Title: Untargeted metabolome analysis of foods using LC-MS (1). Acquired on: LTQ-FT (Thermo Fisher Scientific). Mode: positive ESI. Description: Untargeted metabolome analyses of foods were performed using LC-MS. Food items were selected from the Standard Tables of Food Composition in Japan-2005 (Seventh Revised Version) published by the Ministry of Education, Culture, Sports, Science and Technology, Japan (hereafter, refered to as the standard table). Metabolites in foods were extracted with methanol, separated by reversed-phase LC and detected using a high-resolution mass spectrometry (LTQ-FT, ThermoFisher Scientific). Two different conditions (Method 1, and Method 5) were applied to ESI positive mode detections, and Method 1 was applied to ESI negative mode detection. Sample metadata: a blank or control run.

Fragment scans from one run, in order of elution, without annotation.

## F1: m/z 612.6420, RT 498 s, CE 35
• 395.5730|100

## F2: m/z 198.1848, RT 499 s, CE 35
• 81.0503|27
• 82.9300|39
• 94.9607|33
• 96.8959|100
• 107.0096|35
• 121.0337|43
• 127.9381|26
• 156.1515|32
• 156.8688|94
• 180.0738|42

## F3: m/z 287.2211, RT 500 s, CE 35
• 124.9131|8
• 132.0254|5
• 145.0273|8
• 204.8935|4
• 216.1064|6
• 259.0695|5
• 269.1710|100

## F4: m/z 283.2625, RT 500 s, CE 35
• 94.9166|10
• 132.9171|22
• 135.0698|15
• 138.8676|8
• 149.0765|11
• 155.1868|8
• 240.9771|15
• 241.8445|33
• 247.2287|40
• 265.1830|100

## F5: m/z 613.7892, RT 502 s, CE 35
• 309.2331|27
• 381.9805|11
• 409.3204|33
• 455.1918|18
• 497.0014|9
• 550.2341|18
• 552.1908|12
• 567.4278|21
• 596.0460|14
• 604.1304|100

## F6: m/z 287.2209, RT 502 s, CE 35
• 95.0853|21
• 124.8428|49
• 199.0409|73
• 212.9432|100
• 223.1598|34
• 245.1359|38

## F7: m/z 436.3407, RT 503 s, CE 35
• 243.0526|7
• 260.8008|19
• 390.6545|100
• 391.2683|100
• 400.3231|4
• 418.2026|24
• 419.2009|21

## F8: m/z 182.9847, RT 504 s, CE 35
• 141.8376|100

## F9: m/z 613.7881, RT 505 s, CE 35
• 309.1541|10
• 358.0316|11
• 455.3691|100
• 473.3215|14
• 500.1985|25
• 536.8639|16
• 595.0374|28
• 596.4979|88
• 604.9699|13

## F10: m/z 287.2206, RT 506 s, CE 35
• 176.9742|70
• 199.1188|47
• 269.3808|100

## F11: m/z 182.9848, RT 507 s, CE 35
• 141.8501|100

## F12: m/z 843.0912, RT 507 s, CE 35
• 481.6437|16
• 772.8755|61
• 778.7319|11
• 834.2316|100

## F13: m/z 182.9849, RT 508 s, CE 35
• 141.8754|100

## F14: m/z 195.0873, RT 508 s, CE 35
• 88.9846|14
• 132.9134|13
• 136.8733|5
• 138.0234|100
• 149.0193|6
• 153.8680|5
• 177.1406|21

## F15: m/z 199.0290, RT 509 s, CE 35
• 68.9012|7
• 82.9473|12
• 95.0469|8
• 96.9027|17
• 100.0439|7
• 106.9496|8
• 111.1117|16
• 128.1150|7
• 157.9420|100
• 181.0876|22

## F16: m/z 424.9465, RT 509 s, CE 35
• 170.9566|51
• 190.9800|92
• 283.3415|45
• 408.2425|100

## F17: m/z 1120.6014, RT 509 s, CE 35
• 701.5739|100

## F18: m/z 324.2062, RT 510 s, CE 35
• 268.1569|100

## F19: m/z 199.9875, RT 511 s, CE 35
• 158.8427|100

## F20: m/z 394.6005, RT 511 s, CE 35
• 122.1054|100
• 183.1770|36
• 201.1936|22
• 253.2573|32
• 282.2151|21
• 285.1701|25
• 340.9265|26
• 363.8288|33
• 376.1584|44
• 377.4212|25

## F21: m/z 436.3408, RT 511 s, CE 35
• 149.0987|6
• 391.2980|100
• 395.1311|5

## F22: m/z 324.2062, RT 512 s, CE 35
• 268.1742|100

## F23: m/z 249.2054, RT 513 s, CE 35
• 117.0963|6
• 172.9712|100
• 174.9503|7
• 203.0210|4
• 204.9869|5
• 230.9325|10

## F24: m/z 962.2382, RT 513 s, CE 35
• 853.1015|18
• 934.3478|100

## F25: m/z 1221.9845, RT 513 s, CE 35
• 713.5726|20
• 777.9771|19
• 878.2572|49
• 879.5354|9
• 890.5414|35
• 990.1346|100
• 990.9663|17
• 1090.0339|70
• 1091.2446|32
• 1108.2554|14

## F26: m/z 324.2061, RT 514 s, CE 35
• 268.2281|100

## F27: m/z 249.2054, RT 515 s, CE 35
• 116.8792|12
• 172.9245|100
• 174.9387|8
• 230.9496|16

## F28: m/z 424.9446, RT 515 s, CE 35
• 225.2630|58
• 321.8050|71
• 343.4142|100
• 379.2337|45

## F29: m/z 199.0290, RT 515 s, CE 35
• 80.9944|5
• 96.9425|11
• 106.9080|6
• 109.0074|5
• 111.0079|7
• 134.9914|4
• 157.9453|100
• 170.8749|5
• 180.9717|12

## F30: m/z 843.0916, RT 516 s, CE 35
• 283.9922|100

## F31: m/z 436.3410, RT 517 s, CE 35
• 334.0192|4
• 391.1043|100
• 418.4547|9
• 426.7633|5

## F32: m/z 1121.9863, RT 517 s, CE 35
• 766.2148|19
• 778.6648|25
• 789.9914|21
• 858.0453|11
• 868.1798|9
• 878.1932|20
• 879.1810|17
• 890.1908|45
• 990.1588|100
• 990.9308|13

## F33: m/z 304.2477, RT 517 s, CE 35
• 155.0248|31
• 186.1346|26
• 199.0246|28
• 227.8048|45
• 246.0039|15
• 258.8632|91
• 261.1155|14
• 262.9498|93
• 263.9755|85
• 287.0026|100

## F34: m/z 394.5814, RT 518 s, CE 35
• 180.1208|13
• 281.0779|31
• 282.1443|24
• 305.0635|28
• 320.1412|23
• 349.1669|53
• 353.3041|14
• 364.0187|9
• 377.1924|100
• 379.9962|48

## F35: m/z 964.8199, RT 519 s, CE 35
• 918.6996|100

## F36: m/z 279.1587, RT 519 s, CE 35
• 148.9994|27
• 166.9977|24
• 189.0477|4
• 204.8289|100
• 237.9449|10
• 242.9919|10
• 260.9831|21

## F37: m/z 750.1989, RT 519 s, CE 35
• 197.7316|29
• 703.7946|60
• 704.4384|100
• 731.4684|23

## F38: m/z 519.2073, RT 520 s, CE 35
• 267.0706|48
• 281.1855|42
• 376.9269|23
• 383.4264|15
• 473.2009|88
• 481.5121|53
• 487.4927|18
• 505.5754|100

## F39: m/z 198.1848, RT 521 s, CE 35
• 68.9367|20
• 82.9705|52
• 96.9886|99
• 106.9951|50
• 110.9603|48
• 128.1182|47
• 139.1369|31
• 142.1612|21
• 156.9214|100
• 163.0876|33

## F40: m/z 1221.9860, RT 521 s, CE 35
• 767.1273|8
• 778.1600|11
• 878.0956|24
• 890.1636|8
• 978.1429|15
• 990.0709|55
• 990.9890|6
• 1090.0199|100
• 1091.3112|21
• 1206.5369|7

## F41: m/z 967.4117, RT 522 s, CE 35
• 512.2351|100
• 874.1319|60

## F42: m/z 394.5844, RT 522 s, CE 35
• 151.1109|19
• 152.1200|8
• 195.1746|19
• 300.2923|28
• 332.0424|32
• 347.8910|17
• 354.0961|52
• 373.6736|100
• 375.7017|33
• 376.4151|56

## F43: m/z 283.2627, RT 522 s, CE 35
• 94.8654|9
• 132.9583|21
• 149.1116|9
• 167.2000|5
• 177.0940|8
• 265.1782|100
• 268.0529|14

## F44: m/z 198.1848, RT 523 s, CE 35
• 72.0189|22
• 82.9877|39
• 97.0397|54
• 99.8916|24
• 107.1018|15
• 111.0338|21
• 121.1618|15
• 125.0631|14
• 156.9697|100
• 179.9879|15

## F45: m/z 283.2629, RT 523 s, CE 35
• 126.9601|14
• 133.0030|42
• 135.1595|12
• 149.0419|15
• 191.1204|9
• 224.8662|13
• 241.9182|39
• 247.2546|32
• 262.8372|8
• 265.1380|100

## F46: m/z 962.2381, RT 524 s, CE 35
• 550.3066|49
• 917.1127|100
• 944.1841|58

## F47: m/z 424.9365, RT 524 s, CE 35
• 308.2392|54
• 363.8140|11
• 365.3816|13
• 369.1643|14
• 384.0069|31
• 388.2206|81
• 406.3710|70
• 407.2465|100
• 409.4312|12
• 416.0054|17

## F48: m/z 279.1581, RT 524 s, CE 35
• 112.1394|33
• 149.1804|88
• 166.9708|67
• 237.2109|95
• 237.9762|67
• 251.0646|31
• 260.9153|100

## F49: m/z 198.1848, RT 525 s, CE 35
• 93.0990|33
• 94.8948|31
• 107.0657|36
• 111.0538|58
• 123.0452|17
• 125.0377|30
• 128.1600|41
• 157.0067|100
• 171.0663|13
• 180.1410|32

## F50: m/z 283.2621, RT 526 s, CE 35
• 135.1352|17
• 139.1501|10
• 176.9120|18
• 183.1306|20
• 195.1752|14
• 213.2575|11
• 242.1212|21
• 247.1536|47
• 255.2567|10
• 265.1225|100

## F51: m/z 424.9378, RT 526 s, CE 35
• 150.0650|49
• 191.0942|25
• 322.0812|36
• 335.2239|27
• 339.0028|47
• 344.7903|24
• 367.9577|46
• 381.0692|29
• 406.3965|100
• 407.4048|33

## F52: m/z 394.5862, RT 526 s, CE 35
• 184.9484|86
• 282.1363|33
• 349.3680|100
• 353.8233|28
• 376.2160|22
• 377.1952|48

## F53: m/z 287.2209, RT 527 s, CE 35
• 94.8675|65
• 124.9777|36
• 183.1999|65
• 188.8692|100
• 200.9133|63
• 214.1641|53
• 259.1832|40
• 268.8782|84

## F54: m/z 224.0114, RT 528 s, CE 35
• 182.9521|100
• 195.8789|5
• 200.8516|6
• 206.2425|6
• 207.1202|53
• 208.0145|9

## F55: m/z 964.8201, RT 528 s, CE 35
• 519.3655|35
• 711.6277|34
• 921.5015|100

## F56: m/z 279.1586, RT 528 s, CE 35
• 134.9642|8
• 148.9890|33
• 155.0895|5
• 166.9742|23
• 204.9570|100
• 233.2139|10
• 237.8959|6
• 250.9886|4
• 258.8052|5

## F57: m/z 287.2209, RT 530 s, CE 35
• 199.1920|14
• 225.0978|18
• 229.1946|13
• 239.0714|26
• 264.1373|38
• 267.3032|18
• 269.0977|100
• 271.9841|22

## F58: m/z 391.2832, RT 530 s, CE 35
• 148.9492|100
• 149.8096|10
• 278.9533|58
• 280.1143|58
• 374.1925|52
• 375.2895|36

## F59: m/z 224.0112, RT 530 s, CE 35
• 179.9491|6
• 182.9674|100
• 207.1009|56

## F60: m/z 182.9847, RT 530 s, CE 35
• 141.9422|100
